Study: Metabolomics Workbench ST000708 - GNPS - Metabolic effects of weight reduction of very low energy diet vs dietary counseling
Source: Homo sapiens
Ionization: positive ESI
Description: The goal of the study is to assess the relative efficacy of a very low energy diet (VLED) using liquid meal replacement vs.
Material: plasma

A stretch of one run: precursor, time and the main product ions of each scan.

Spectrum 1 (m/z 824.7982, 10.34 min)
mz,intensity
579.524,613
578.520,446
553.508,242
552.504,214
551.493,999
550.489,835
549.486,271
525.477,589
524.474,577
523.470,219

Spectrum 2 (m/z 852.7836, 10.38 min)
mz,intensity
852.781,999
580.526,52
579.520,197
578.513,211
577.510,151
555.516,57
554.511,77
553.504,123
552.497,122
551.493,62

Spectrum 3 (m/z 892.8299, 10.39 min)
mz,intensity
892.820,999
875.771,49
857.735,77
827.660,152
604.537,57
593.520,48
579.566,36
577.529,125
575.379,36
88.111,97

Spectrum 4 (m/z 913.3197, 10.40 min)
mz,intensity
913.318,999
896.782,9
613.888,38
612.885,99
611.876,163
610.871,254
609.865,290
608.860,266
607.852,22

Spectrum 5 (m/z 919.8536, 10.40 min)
mz,intensity
919.849,408
615.898,241
614.895,999
613.892,503
612.889,34
88.113,56

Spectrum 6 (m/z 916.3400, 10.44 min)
mz,intensity
916.339,999
614.889,38
613.891,258
612.885,574
611.879,616
610.873,80

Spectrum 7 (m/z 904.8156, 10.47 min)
mz,intensity
904.815,999
887.786,64
630.545,18
607.547,50
606.546,70
605.537,184
604.534,176
603.522,113
602.515,47
601.514,18

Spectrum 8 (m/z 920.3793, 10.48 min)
mz,intensity
616.902,48
615.897,999
614.893,824
613.890,303
88.113,37

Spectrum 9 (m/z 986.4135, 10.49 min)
mz,intensity
986.423,999
103.134,15
102.130,86
88.112,87

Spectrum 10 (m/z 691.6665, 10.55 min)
mz,intensity
674.586,33
370.355,999
369.352,795
243.209,25
161.132,36
147.116,31
135.116,24

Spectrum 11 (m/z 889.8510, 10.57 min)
mz,intensity
871.868,276
616.536,313
604.537,284
602.522,623
601.518,277
592.536,784
591.537,342
590.522,999
589.517,478
576.504,221

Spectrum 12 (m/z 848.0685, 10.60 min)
mz,intensity
551.491,999
550.511,399
549.471,399
222.104,190

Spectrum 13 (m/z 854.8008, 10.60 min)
mz,intensity
854.795,999
581.531,135
580.524,243
579.525,164
578.522,62
555.538,18
555.513,82
554.509,142
553.508,102
552.514,41

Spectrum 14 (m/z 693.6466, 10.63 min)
mz,intensity
676.611,50
372.363,293
371.360,797
370.355,999
369.353,386
259.240,29
245.219,26
162.135,27
161.135,24
135.117,32

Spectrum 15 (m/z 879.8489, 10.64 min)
mz,intensity
862.786,66
606.545,661
605.543,675
604.539,298
582.544,84
581.541,102
580.530,878
579.527,999
578.522,645
577.514,255

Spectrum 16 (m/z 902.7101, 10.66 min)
mz,intensity
899.934,49
885.791,243
629.550,208
605.548,594
603.533,999
601.518,662
577.518,135
575.503,79
339.289,39
265.253,40

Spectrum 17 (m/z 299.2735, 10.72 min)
mz,intensity
299.273,999
243.207,66
243.060,94
187.001,288
175.147,63
147.118,79
130.938,320
96.949,100
93.073,56
57.073,53

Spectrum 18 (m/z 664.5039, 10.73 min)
mz,intensity
649.588,90
629.543,89
608.392,306
552.346,28
552.323,83
551.318,83
369.354,999
215.173,69
175.168,63

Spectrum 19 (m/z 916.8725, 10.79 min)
mz,intensity
899.806,96
898.892,225
643.564,61
629.548,82
619.565,267
617.550,999
615.535,171
603.533,631
601.517,121
575.497,60

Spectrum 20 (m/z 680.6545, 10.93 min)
mz,intensity
663.585,98
663.459,848
607.377,386
551.348,116
551.320,232
495.279,47
495.259,132
439.199,97
383.368,999
369.354,628

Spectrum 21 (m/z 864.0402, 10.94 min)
mz,intensity
846.802,272
604.529,58
592.585,36
590.555,999
589.552,440
578.523,173
577.517,55
566.546,35
564.542,911
563.540,497

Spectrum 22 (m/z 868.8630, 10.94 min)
mz,intensity
581.540,999
580.537,887
579.534,268

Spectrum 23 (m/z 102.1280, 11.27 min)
mz,intensity
102.129,999
74.099,94
72.085,16
60.084,295
60.048,772
58.068,118

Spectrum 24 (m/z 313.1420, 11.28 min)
mz,intensity
269.029,101
205.085,254
187.034,29
170.113,27
165.131,27
149.022,999
121.030,23
105.032,80
91.055,750
65.044,42

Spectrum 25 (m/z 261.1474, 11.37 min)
mz,intensity
244.124,197
242.964,141
201.064,443
200.047,230
160.038,175
160.028,243
159.034,247
140.001,406
99.982,295
98.976,999

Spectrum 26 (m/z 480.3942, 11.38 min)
mz,intensity
480.395,972
463.365,26
463.312,104
316.187,43
207.035,26
177.101,32
90.121,33
89.117,364
88.114,999

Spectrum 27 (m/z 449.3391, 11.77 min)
mz,intensity
396.294,47
366.213,62
366.180,23
102.128,68
88.112,22
59.063,999

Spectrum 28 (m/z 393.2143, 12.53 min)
mz,intensity
393.212,121
281.166,101
280.164,68
169.039,88
168.037,120
167.033,115
151.028,617
150.026,950
149.023,999
71.087,46

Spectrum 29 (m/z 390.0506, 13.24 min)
mz,intensity
373.297,171
373.094,341
355.280,937
355.066,999
349.073,289
348.992,248
346.028,308
329.872,361
294.917,190
266.994,144

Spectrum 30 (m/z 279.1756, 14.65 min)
mz,intensity
219.089,166
219.053,162
205.086,86
201.046,377
173.050,36
159.032,624
158.996,373
149.023,999
121.028,42
98.976,963
